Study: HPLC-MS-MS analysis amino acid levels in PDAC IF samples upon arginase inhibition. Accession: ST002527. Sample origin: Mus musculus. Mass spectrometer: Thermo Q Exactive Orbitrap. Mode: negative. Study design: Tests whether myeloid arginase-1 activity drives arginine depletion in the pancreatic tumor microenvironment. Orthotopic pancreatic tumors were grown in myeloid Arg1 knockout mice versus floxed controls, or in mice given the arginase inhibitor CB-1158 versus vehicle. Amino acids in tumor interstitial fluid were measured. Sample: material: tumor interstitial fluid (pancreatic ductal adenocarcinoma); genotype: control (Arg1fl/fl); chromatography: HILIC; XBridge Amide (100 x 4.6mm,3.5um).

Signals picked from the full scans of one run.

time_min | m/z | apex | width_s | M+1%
8.60 | 271.1023 | 8.1e4 | 8 | -
8.60 | 118.0850 | 7.5e4 | 6 | -
8.60 | 287.0758 | 6.2e4 | 7 | -
8.60 | 190.0357 | 6.0e4 | 11 | -
8.60 | 168.0359 | 5.5e4 | 9 | -
8.60 | 123.0976 | 5.3e4 | 11 | -
8.60 | 118.0151 | 5.2e4 | 14 | -
8.60 | 94.0517 | 4.3e4 | 6 | -
8.60 | 257.0655 | 3.9e4 | 7 | -
8.62 | 178.0721 | 5.5e5 | 10 | 7
8.62 | 72.0091 | 3.4e5 | 14 | -
8.62 | 122.0643 | 1.5e5 | 11 | -
8.62 | 131.0592 | 1.2e5 | 10 | -
8.62 | 264.1012 | 1.1e5 | 6 | -
8.62 | 119.0480 | 9.9e4 | 10 | -
8.62 | 315.0886 | 8.7e4 | 6 | -
8.62 | 261.0961 | 7.5e4 | 6 | -
8.62 | 249.1204 | 7.3e4 | 6 | -
8.62 | 214.0388 | 5.7e4 | 6 | -
8.62 | 276.1128 | 4.9e4 | 6 | -
8.62 | 292.0860 | 4.3e4 | 7 | -
8.62 | 117.7841 | 4.1e4 | 6 | -
8.62 | 269.2486 | 3.2e4 | 17 | -
8.62 | 152.0022 | 2.5e4 | 8 | -
8.65 | 75.0129 | 1.8e5 | 13 | -
8.65 | 306.0765 | 1.8e5 | 16 | 33
8.65 | 200.0539 | 1.7e5 | 11 | -
8.65 | 125.0657 | 1.3e5 | 11 | -
8.65 | 88.0445 | 1.2e5 | 9 | -
8.65 | 216.0279 | 1.1e5 | 14 | -
8.65 | 88.0636 | 9.8e4 | 16 | -
8.65 | 205.0644 | 9.5e4 | 11 | -
8.65 | 160.0251 | 7.8e4 | 11 | -
8.65 | 192.1040 | 7.3e4 | 10 | -
8.65 | 88.0456 | 5.3e4 | 8 | -
8.65 | 171.0775 | 4.7e4 | 23 | -
8.65 | 203.1039 | 3.7e4 | 6 | -
8.65 | 227.2016 | 3.2e4 | 24 | -
8.65 | 106.0409 | 2.6e4 | 13 | -
8.67 | 88.0438 | 2.0e5 | 11 | -
8.67 | 345.1434 | 1.5e5 | 7 | -
8.67 | 121.0391 | 3.9e4 | 13 | -
8.67 | 148.0615 | 3.5e4 | 29 | -
8.69 | 123.0568 | 1.6e5 | 16 | -
8.69 | 414.0940 | 1.3e5 | 10 | -
8.69 | 398.1200 | 1.0e5 | 13 | -
8.69 | 221.0383 | 6.1e4 | 13 | -
8.69 | 132.6946 | 5.5e4 | 8 | -
8.69 | 172.7700 | 2.6e4 | 6 | -
8.72 | 302.1010 | 6.0e5 | 13 | 11
8.72 | 375.1540 | 3.8e5 | 10 | 17
8.72 | 72.9932 | 3.1e5 | 7 | -
8.72 | 132.9729 | 3.0e5 | 7 | -
8.72 | 380.1646 | 2.3e5 | 10 | -
8.72 | 133.0310 | 1.2e5 | 21 | -
8.72 | 189.0881 | 6.4e4 | 14 | -
8.74 | 170.0525 | 4.7e5 | 13 | -
8.74 | 164.0387 | 3.0e5 | 13 | -
8.74 | 324.0937 | 2.6e5 | 11 | -
8.74 | 89.0477 | 2.6e5 | 19 | -
8.74 | 132.8547 | 1.4e5 | 20 | -
8.74 | 265.0683 | 6.4e4 | 12 | -
8.74 | 441.1048 | 6.1e4 | 9 | -
8.74 | 425.1313 | 5.6e4 | 6 | -
8.74 | 244.0137 | 5.1e4 | 9 | -
8.74 | 166.0146 | 4.8e4 | 26 | -
8.74 | 132.9865 | 4.8e4 | 17 | -
8.74 | 120.0166 | 3.4e4 | 23 | -
8.74 | 219.9782 | 3.4e4 | 12 | -
8.74 | 86.0251 | 3.0e4 | 23 | -
8.77 | 151.0563 | 4.8e5 | 10 | -
8.77 | 134.0490 | 4.5e5 | 9 | -
8.77 | 133.1753 | 3.3e5 | 7 | -
8.77 | 168.0278 | 3.2e5 | 12 | -
8.77 | 228.0489 | 2.7e5 | 10 | -
8.77 | 315.0808 | 2.4e5 | 9 | -
8.77 | 409.1627 | 2.4e5 | 10 | -
8.77 | 107.0664 | 2.2e5 | 10 | -
8.77 | 346.1276 | 2.1e5 | 11 | -
8.77 | 132.8524 | 1.9e5 | 9 | -
8.77 | 244.0227 | 1.8e5 | 10 | -
8.77 | 184.0017 | 1.5e5 | 12 | -
8.77 | 331.1278 | 1.0e5 | 12 | -
8.77 | 321.0948 | 8.1e4 | 7 | -
8.77 | 125.0010 | 6.1e4 | 14 | -
8.77 | 234.0624 | 5.5e4 | 6 | -
8.77 | 353.0369 | 5.2e4 | 9 | -
8.77 | 266.0046 | 4.4e4 | 7 | -
8.77 | 115.0375 | 2.9e4 | 9 | -
8.79 | 147.0431 | 3.5e5 | 12 | -
8.79 | 133.0074 | 3.4e5 | 19 | -
8.79 | 331.0550 | 2.3e5 | 10 | -
8.79 | 132.9958 | 1.9e5 | 13 | -
8.79 | 133.3353 | 1.8e5 | 11 | -
8.79 | 133.0043 | 1.6e5 | 17 | -
8.79 | 146.4141 | 1.2e5 | 9 | -
8.79 | 145.6780 | 1.0e5 | 9 | -
8.79 | 260.0582 | 9.8e4 | 10 | -
8.79 | 337.0588 | 8.0e4 | 11 | -
8.79 | 82.0301 | 7.3e4 | 19 | -
